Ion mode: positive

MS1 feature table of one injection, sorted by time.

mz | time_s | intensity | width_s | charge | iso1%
369.289 | 926 | 2.6e1 | 4 | - | -
619.588 | 926 | 3.8e1 | 6 | - | -
664.641 | 926 | 3.7e1 | 3 | - | -
584.598 | 926 | 3.6e1 | 10 | - | -
570.462 | 926 | 2.7e1 | 5 | - | -
514.521 | 926 | 2.6e1 | 8 | - | -
100.954 | 926 | 1.5e1 | 3 | - | -
443.323 | 926 | 1.2e1 | 5 | - | -
137.963 | 926 | 1.2e1 | 3 | - | -
636.621 | 927 | 7.4e1 | 13 | - | -
498.492 | 927 | 5.1e1 | 25 | - | -
114.013 | 927 | 2.4e1 | 21 | - | -
101.968 | 927 | 1.4e1 | 4 | - | -
494.463 | 928 | 5.2e1 | 16 | - | -
482.467 | 928 | 4.8e1 | 4 | - | -
607.583 | 928 | 3.5e1 | 6 | - | -
558.493 | 928 | 3.4e1 | 6 | - | -
527.518 | 928 | 2.8e1 | 2 | - | -
677.647 | 928 | 2.8e1 | 6 | - | -
598.603 | 928 | 2.8e1 | 6 | - | -
615.543 | 928 | 2.5e1 | 4 | - | -
472.462 | 928 | 1.7e1 | 3 | - | -
440.410 | 928 | 1.5e1 | 9 | - | -
486.475 | 928 | 1.5e1 | 6 | - | -
728.685 | 928 | 1.5e1 | 5 | - | -
519.454 | 928 | 1.4e1 | 6 | - | -
476.421 | 928 | 1.3e1 | 6 | - | -
586.523 | 928 | 4.7e1 | 5 | - | -
484.470 | 928 | 3.5e1 | 3 | - | -
146.976 | 928 | 3.4e1 | 10 | - | -
110.015 | 928 | 1.8e1 | 25 | - | -
546.488 | 929 | 5.8e1 | 13 | - | -
644.602 | 929 | 5.3e1 | 8 | - | -
676.661 | 929 | 4.6e1 | 8 | - | -
480.437 | 929 | 4.4e1 | 18 | - | -
490.437 | 929 | 1.4e1 | 4 | - | -
630.588 | 929 | 4.6e1 | 5 | - | -
532.474 | 929 | 3.9e1 | 3 | - | -
542.546 | 929 | 3.7e1 | 4 | - | -
659.615 | 929 | 3.2e1 | 9 | - | -
507.267 | 929 | 3.1e1 | 11 | - | -
142.986 | 929 | 2.9e1 | 4 | - | -
691.672 | 929 | 2.1e1 | 6 | - | -
681.681 | 929 | 1.9e1 | 5 | - | -
313.900 | 929 | 1.8e1 | 4 | - | -
449.343 | 929 | 1.4e1 | 4 | - | -
182.956 | 930 | 4.5e1 | 5 | - | -
656.603 | 930 | 3.1e1 | 6 | - | -
521.472 | 930 | 3.1e1 | 5 | - | -
245.875 | 930 | 2.0e1 | 4 | - | -
103.955 | 930 | 1.9e1 | 15 | - | -
100.959 | 930 | 1.6e1 | 4 | - | -
458.464 | 930 | 1.5e1 | 6 | - | -
444.435 | 930 | 1.3e1 | 4 | - | -
140.950 | 930 | 1.3e1 | 5 | - | -
508.478 | 930 | 7.7e1 | 23 | - | -
618.579 | 930 | 7.4e1 | 10 | - | -
560.501 | 930 | 7.0e1 | 13 | - | -
660.628 | 930 | 5.1e1 | 10 | - | -
662.649 | 930 | 4.8e1 | 12 | - | -
537.513 | 930 | 4.7e1 | 5 | - | -
600.531 | 930 | 4.5e1 | 6 | - | -
688.656 | 930 | 4.2e1 | 13 | 1 | 53
651.646 | 930 | 3.2e1 | 5 | - | -
692.697 | 930 | 2.9e1 | 4 | - | -
675.646 | 930 | 2.8e1 | 6 | - | -
639.638 | 930 | 2.8e1 | 3 | - | -
143.063 | 930 | 2.8e1 | 6 | - | -
478.432 | 930 | 2.4e1 | 6 | - | -
526.521 | 931 | 6.8e1 | 23 | - | -
539.526 | 931 | 4.5e1 | 9 | - | -
621.604 | 931 | 4.3e1 | 13 | - | -
587.515 | 931 | 2.7e1 | 6 | - | -
730.698 | 931 | 2.2e1 | 3 | - | -
472.489 | 931 | 1.7e1 | 6 | - | -
114.016 | 931 | 1.4e1 | 4 | - | -
559.357 | 931 | 1.4e1 | 5 | - | -
653.569 | 931 | 1.3e1 | 5 | - | -
141.981 | 931 | 7.1e1 | 7 | - | -
588.544 | 931 | 6.4e1 | 4 | - | -
688.669 | 931 | 3.7e1 | 10 | - | -
470.459 | 931 | 3.1e1 | 2 | - | -
544.484 | 931 | 2.8e1 | 7 | - | -
710.666 | 931 | 2.0e1 | 5 | - | -
585.596 | 931 | 1.5e1 | 5 | - | -
532.480 | 932 | 5.1e1 | 6 | - | -
628.568 | 932 | 4.4e1 | 7 | - | -
672.639 | 932 | 3.7e1 | 10 | - | -
523.500 | 932 | 3.3e1 | 6 | - | -
623.608 | 932 | 3.0e1 | 2 | - | -
663.643 | 932 | 2.9e1 | 3 | - | -
684.635 | 932 | 2.1e1 | 3 | - | -
516.437 | 932 | 2.0e1 | 3 | - | -
627.530 | 932 | 1.6e1 | 5 | - | -
512.498 | 932 | 5.9e1 | 3 | - | -
551.524 | 932 | 5.4e1 | 19 | - | -
658.621 | 932 | 4.5e1 | 5 | - | -
635.620 | 932 | 3.9e1 | 8 | - | -
555.559 | 932 | 3.8e1 | 6 | - | -
138.976 | 932 | 2.2e1 | 5 | - | -
720.715 | 932 | 1.9e1 | 4 | - | -
442.431 | 932 | 1.2e1 | 5 | - | -
622.616 | 933 | 6.9e1 | 4 | - | -
565.537 | 933 | 5.1e1 | 8 | - | -
577.541 | 933 | 4.7e1 | 8 | - | -
591.551 | 933 | 4.7e1 | 19 | - | -
556.583 | 933 | 2.4e1 | 5 | - | -
519.464 | 933 | 2.1e1 | 4 | - | -
701.675 | 933 | 1.8e1 | 4 | - | -
696.630 | 933 | 1.7e1 | 5 | - | -
520.473 | 933 | 6.0e1 | 10 | - | -
638.639 | 933 | 5.7e1 | 9 | - | -
563.521 | 933 | 5.4e1 | 21 | - | -
457.322 | 933 | 3.1e1 | 6 | - | -
142.990 | 933 | 3.1e1 | 16 | - | -
546.495 | 934 | 5.3e1 | 5 | - | -
482.457 | 934 | 4.7e1 | 8 | - | -
678.670 | 934 | 4.5e1 | 10 | - | -
100.011 | 934 | 4.4e1 | 12 | - | -
584.584 | 934 | 3.5e1 | 5 | - | -
456.448 | 934 | 2.5e1 | 14 | - | -
117.957 | 934 | 1.7e1 | 6 | - | -
610.602 | 934 | 6.5e1 | 15 | - | -
648.631 | 934 | 5.9e1 | 8 | - | -
541.540 | 934 | 4.5e1 | 3 | - | -
633.595 | 934 | 4.0e1 | 12 | - | -
504.443 | 934 | 2.8e1 | 5 | - | -
657.612 | 934 | 2.1e1 | 8 | - | -
650.642 | 935 | 6.9e1 | 22 | - | -
506.452 | 935 | 4.3e1 | 3 | - | -
525.504 | 935 | 3.8e1 | 3 | - | -
527.527 | 935 | 3.2e1 | 7 | - | -
115.961 | 935 | 2.8e1 | 14 | - | -
466.397 | 935 | 2.5e1 | 4 | - | -
105.953 | 935 | 1.3e1 | 5 | - | -
596.598 | 935 | 7.3e1 | 14 | - | -
616.565 | 935 | 6.6e1 | 16 | - | -
595.590 | 935 | 4.3e1 | 6 | - | -
690.681 | 935 | 3.9e1 | 3 | - | -
575.522 | 935 | 3.9e1 | 4 | - | -
569.571 | 935 | 3.8e1 | 3 | - | -
521.471 | 935 | 3.2e1 | 3 | - | -
511.496 | 935 | 2.9e1 | 5 | - | -
712.639 | 935 | 2.2e1 | 4 | - | -
265.963 | 935 | 1.3e1 | 4 | - | -
101.966 | 935 | 1.3e1 | 6 | - | -
537.508 | 936 | 4.3e1 | 10 | - | -
484.476 | 936 | 4.2e1 | 12 | - | -
573.518 | 936 | 2.3e1 | 3 | - | -
547.494 | 936 | 2.2e1 | 5 | - | -
141.978 | 936 | 6.8e1 | 10 | - | -
674.634 | 936 | 4.3e1 | 5 | - | -
649.618 | 936 | 4.2e1 | 3 | - | -
490.438 | 936 | 2.2e1 | 4 | - | -
393.294 | 936 | 1.5e1 | 9 | - | -
113.961 | 936 | 1.4e1 | 4 | - | -
546.484 | 937 | 6.1e1 | 5 | - | -
384.337 | 937 | 5.5e1 | 4 | - | -
603.547 | 937 | 4.6e1 | 15 | - | -
656.603 | 937 | 4.2e1 | 4 | - | -
518.462 | 937 | 4.1e1 | 6 | - | -
509.475 | 937 | 3.1e1 | 7 | - | -
692.688 | 937 | 3.1e1 | 4 | - | -
658.608 | 937 | 5.7e1 | 17 | - | -
607.581 | 937 | 4.9e1 | 7 | - | -
480.446 | 937 | 3.3e1 | 5 | - | -
587.519 | 937 | 2.9e1 | 5 | - | -
492.454 | 937 | 2.4e1 | 3 | - | -
495.469 | 937 | 2.3e1 | 12 | - | -
438.388 | 937 | 1.2e1 | 3 | - | -
512.506 | 938 | 5.7e1 | 5 | 1 | 50
637.639 | 938 | 4.5e1 | 8 | - | -
523.504 | 938 | 3.8e1 | 3 | - | -
484.466 | 938 | 3.8e1 | 7 | - | -
597.596 | 938 | 3.2e1 | 5 | - | -
452.409 | 938 | 1.9e1 | 6 | - | -
585.502 | 938 | 1.6e1 | 4 | - | -
543.542 | 938 | 1.3e1 | 5 | - | -
591.559 | 938 | 5.2e1 | 12 | - | -
716.688 | 938 | 2.7e1 | 7 | - | -
706.684 | 938 | 2.7e1 | 5 | - | -
669.624 | 938 | 2.0e1 | 4 | - | -
595.573 | 939 | 5.2e1 | 3 | - | -
506.464 | 939 | 4.8e1 | 13 | - | -
635.615 | 939 | 4.4e1 | 4 | - | -
535.494 | 939 | 4.3e1 | 11 | - | -
138.975 | 939 | 2.2e1 | 6 | - | -
714.659 | 939 | 2.5e1 | 6 | - | -
691.672 | 939 | 2.1e1 | 8 | - | -
646.614 | 940 | 7.4e1 | 25 | - | -
614.548 | 940 | 5.0e1 | 4 | - | -
494.465 | 940 | 5.0e1 | 3 | - | -
617.564 | 940 | 4.9e1 | 14 | - | -
704.693 | 940 | 3.0e1 | 5 | - | -
662.638 | 940 | 6.2e1 | 3 | - | -
577.536 | 940 | 5.3e1 | 12 | - | -
546.491 | 940 | 5.2e1 | 5 | - | -
676.663 | 940 | 5.1e1 | 5 | 1 | 55
595.589 | 940 | 4.7e1 | 3 | - | -
621.605 | 940 | 4.3e1 | 3 | - | -
